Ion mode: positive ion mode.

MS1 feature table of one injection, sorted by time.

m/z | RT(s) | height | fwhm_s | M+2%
439.393 | 937 | 4.9e1 | 5 | -
354.300 | 937 | 4.8e1 | 6 | -
583.601 | 937 | 3.6e1 | 6 | -
688.682 | 937 | 3.5e1 | 9 | -
674.488 | 937 | 3.5e1 | 7 | -
556.590 | 937 | 2.9e1 | 5 | -
466.424 | 938 | 1.1e2 | 7 | -
523.500 | 938 | 1.0e2 | 10 | -
504.454 | 938 | 9.6e1 | 10 | -
485.385 | 938 | 9.4e1 | 7 | -
401.286 | 938 | 9.0e1 | 6 | -
561.519 | 938 | 8.2e1 | 9 | -
423.352 | 938 | 7.9e1 | 11 | -
490.441 | 938 | 7.3e1 | 4 | -
540.455 | 938 | 6.4e1 | 5 | -
659.532 | 938 | 5.9e1 | 6 | -
589.554 | 938 | 5.9e1 | 7 | -
446.353 | 938 | 5.7e1 | 5 | -
515.419 | 938 | 5.5e1 | 8 | -
583.495 | 938 | 4.5e1 | 9 | -
716.553 | 938 | 4.1e1 | 5 | -
415.299 | 938 | 4.0e1 | 3 | -
597.627 | 938 | 4.0e1 | 8 | -
368.307 | 938 | 3.6e1 | 6 | -
514.536 | 938 | 3.2e1 | 5 | -
684.207 | 938 | 3.0e1 | 4 | -
622.623 | 938 | 9.0e1 | 21 | -
602.558 | 938 | 8.3e1 | 4 | -
650.646 | 938 | 6.0e1 | 7 | -
475.398 | 938 | 5.9e1 | 4 | -
158.967 | 938 | 5.2e1 | 17 | -
433.356 | 938 | 4.9e1 | 8 | -
407.336 | 938 | 4.8e1 | 6 | -
707.505 | 938 | 4.7e1 | 4 | -
555.452 | 938 | 4.7e1 | 11 | -
483.385 | 938 | 4.2e1 | 5 | -
714.577 | 938 | 4.0e1 | 7 | -
712.624 | 938 | 3.9e1 | 3 | -
555.564 | 938 | 3.9e1 | 4 | -
697.611 | 938 | 3.5e1 | 4 | -
645.503 | 938 | 3.2e1 | 6 | -
375.273 | 938 | 3.2e1 | 11 | -
365.289 | 938 | 2.9e1 | 5 | -
554.568 | 939 | 9.7e1 | 19 | -
424.371 | 939 | 9.6e1 | 14 | -
636.627 | 939 | 8.2e1 | 5 | -
530.463 | 939 | 7.6e1 | 3 | -
591.565 | 939 | 6.0e1 | 15 | -
421.348 | 939 | 5.8e1 | 5 | -
790.591 | 939 | 5.3e1 | 4 | -
617.574 | 939 | 5.0e1 | 4 | -
664.662 | 939 | 4.8e1 | 6 | -
419.337 | 939 | 4.4e1 | 8 | -
513.523 | 939 | 4.4e1 | 7 | -
363.288 | 939 | 4.3e1 | 3 | -
580.576 | 939 | 1.1e2 | 27 | -
438.391 | 939 | 9.5e1 | 20 | -
465.407 | 939 | 8.0e1 | 6 | -
527.437 | 939 | 7.1e1 | 5 | -
519.469 | 939 | 7.0e1 | 12 | -
491.434 | 939 | 6.4e1 | 15 | -
503.435 | 939 | 5.2e1 | 5 | -
568.466 | 939 | 5.2e1 | 7 | -
486.389 | 939 | 5.0e1 | 3 | -
690.691 | 939 | 3.7e1 | 7 | -
420.356 | 939 | 3.4e1 | 5 | -
834.614 | 939 | 3.0e1 | 6 | -
716.694 | 939 | 2.8e1 | 4 | -
529.434 | 940 | 1.0e2 | 5 | -
584.505 | 940 | 9.9e1 | 13 | -
684.611 | 940 | 6.9e1 | 7 | -
477.414 | 940 | 6.2e1 | 7 | -
467.438 | 940 | 5.6e1 | 8 | -
483.474 | 940 | 5.3e1 | 5 | -
730.575 | 940 | 3.7e1 | 3 | -
485.500 | 940 | 3.2e1 | 10 | -
622.631 | 940 | 8.3e1 | 6 | -
443.346 | 940 | 7.0e1 | 6 | -
449.382 | 940 | 6.9e1 | 8 | -
616.582 | 940 | 6.8e1 | 7 | -
463.397 | 940 | 5.9e1 | 5 | -
462.409 | 940 | 5.7e1 | 5 | -
541.549 | 940 | 5.4e1 | 4 | -
397.348 | 940 | 4.5e1 | 8 | -
645.627 | 940 | 4.2e1 | 7 | -
511.398 | 940 | 3.9e1 | 5 | -
428.420 | 940 | 3.2e1 | 4 | -
526.539 | 941 | 9.8e1 | 23 | -
559.496 | 941 | 8.6e1 | 10 | -
495.469 | 941 | 8.2e1 | 8 | -
547.497 | 941 | 8.0e1 | 12 | -
467.422 | 941 | 7.5e1 | 5 | -
624.639 | 941 | 6.7e1 | 4 | -
436.386 | 941 | 5.9e1 | 5 | -
609.618 | 941 | 4.9e1 | 6 | -
511.504 | 941 | 8.7e1 | 11 | -
142.993 | 941 | 5.5e1 | 18 | -
633.606 | 941 | 5.0e1 | 7 | -
619.456 | 941 | 5.0e1 | 8 | -
502.438 | 941 | 4.8e1 | 3 | -
377.308 | 941 | 4.4e1 | 5 | -
748.569 | 941 | 4.0e1 | 5 | -
686.547 | 941 | 3.8e1 | 4 | -
444.349 | 941 | 3.5e1 | 4 | -
740.649 | 941 | 3.1e1 | 5 | -
486.497 | 941 | 3.0e1 | 4 | -
452.411 | 942 | 1.0e2 | 10 | -
571.482 | 942 | 8.5e1 | 8 | -
544.488 | 942 | 8.2e1 | 8 | -
384.353 | 942 | 6.6e1 | 10 | -
411.355 | 942 | 6.4e1 | 4 | -
540.447 | 942 | 6.2e1 | 12 | -
674.664 | 942 | 5.9e1 | 7 | 81
644.509 | 942 | 5.2e1 | 4 | -
500.520 | 942 | 4.6e1 | 4 | -
494.815 | 942 | 3.9e1 | 9 | -
660.494 | 942 | 3.7e1 | 3 | -
514.534 | 942 | 3.6e1 | 5 | -
217.106 | 942 | 3.0e1 | 5 | -
580.583 | 942 | 1.0e2 | 2 | -
476.423 | 942 | 6.1e1 | 8 | -
165.994 | 942 | 3.8e1 | 13 | -
103.958 | 942 | 3.7e1 | 40 | -
154.994 | 942 | 2.9e1 | 4 | -
512.424 | 943 | 9.4e1 | 3 | -
519.465 | 943 | 8.5e1 | 11 | -
450.402 | 943 | 7.3e1 | 17 | -
533.484 | 943 | 7.0e1 | 4 | -
490.431 | 943 | 6.9e1 | 3 | -
567.568 | 943 | 6.3e1 | 4 | -
516.454 | 943 | 5.9e1 | 4 | -
533.378 | 943 | 5.0e1 | 9 | -
351.277 | 943 | 3.9e1 | 3 | -
497.388 | 943 | 3.5e1 | 4 | -
112.089 | 943 | 3.2e1 | 8 | -
341.284 | 943 | 3.2e1 | 7 | -
634.621 | 943 | 8.5e1 | 8 | -
648.646 | 943 | 8.0e1 | 14 | -
487.381 | 943 | 7.9e1 | 5 | -
481.454 | 943 | 7.4e1 | 24 | -
488.410 | 943 | 6.2e1 | 7 | -
501.406 | 943 | 6.2e1 | 5 | -
380.332 | 943 | 6.2e1 | 6 | -
515.430 | 943 | 5.9e1 | 5 | -
354.287 | 943 | 3.8e1 | 4 | -
760.584 | 943 | 3.8e1 | 3 | -
431.333 | 943 | 3.4e1 | 7 | -
631.493 | 943 | 2.9e1 | 3 | -
563.533 | 944 | 9.1e1 | 15 | -
632.613 | 944 | 8.5e1 | 20 | -
561.520 | 944 | 8.1e1 | 7 | -
644.609 | 944 | 6.7e1 | 3 | -
477.410 | 944 | 6.7e1 | 3 | -
599.507 | 944 | 5.7e1 | 6 | -
527.541 | 944 | 5.0e1 | 8 | -
569.590 | 944 | 4.7e1 | 6 | -
647.638 | 944 | 4.5e1 | 12 | -
282.282 | 944 | 3.7e1 | 11 | -
567.449 | 944 | 2.9e1 | 4 | -
479.436 | 944 | 7.0e1 | 6 | -
605.584 | 944 | 5.4e1 | 4 | -
747.575 | 944 | 4.5e1 | 13 | -
666.686 | 944 | 4.1e1 | 3 | -
795.546 | 944 | 3.3e1 | 3 | -
669.309 | 945 | 7.3e1 | 6 | -
475.403 | 945 | 6.5e1 | 4 | -
503.431 | 945 | 6.3e1 | 9 | -
661.648 | 945 | 3.4e1 | 7 | -
686.669 | 945 | 3.1e1 | 3 | -
556.464 | 945 | 1.1e2 | 6 | -
707.498 | 945 | 4.2e1 | 4 | -
195.124 | 945 | 3.2e1 | 9 | -
302.898 | 945 | 3.1e1 | 10 | -
498.503 | 946 | 9.6e1 | 12 | -
635.640 | 946 | 4.7e1 | 3 | -
528.561 | 946 | 4.4e1 | 4 | -
406.338 | 946 | 3.4e1 | 8 | -
349.302 | 946 | 2.9e1 | 4 | -
466.428 | 946 | 1.0e2 | 11 | -
498.509 | 946 | 9.6e1 | 11 | -
529.434 | 946 | 9.5e1 | 4 | -
525.518 | 946 | 9.1e1 | 25 | -
608.621 | 946 | 8.7e1 | 4 | -
533.488 | 946 | 8.3e1 | 6 | -
543.446 | 946 | 7.4e1 | 5 | -
461.378 | 946 | 6.6e1 | 14 | -
644.493 | 946 | 5.2e1 | 8 | -
514.434 | 946 | 5.1e1 | 10 | -
446.345 | 946 | 4.7e1 | 6 | -
686.203 | 946 | 4.2e1 | 7 | -
637.646 | 946 | 3.8e1 | 4 | -
704.693 | 946 | 3.7e1 | 4 | -
744.572 | 946 | 3.3e1 | 4 | -
544.482 | 947 | 9.2e1 | 17 | -
507.474 | 947 | 7.8e1 | 6 | -
663.484 | 947 | 5.1e1 | 8 | -
501.425 | 947 | 5.0e1 | 4 | -
313.242 | 947 | 4.1e1 | 16 | -
610.193 | 947 | 3.2e1 | 9 | -
445.330 | 947 | 1.0e2 | 11 | -
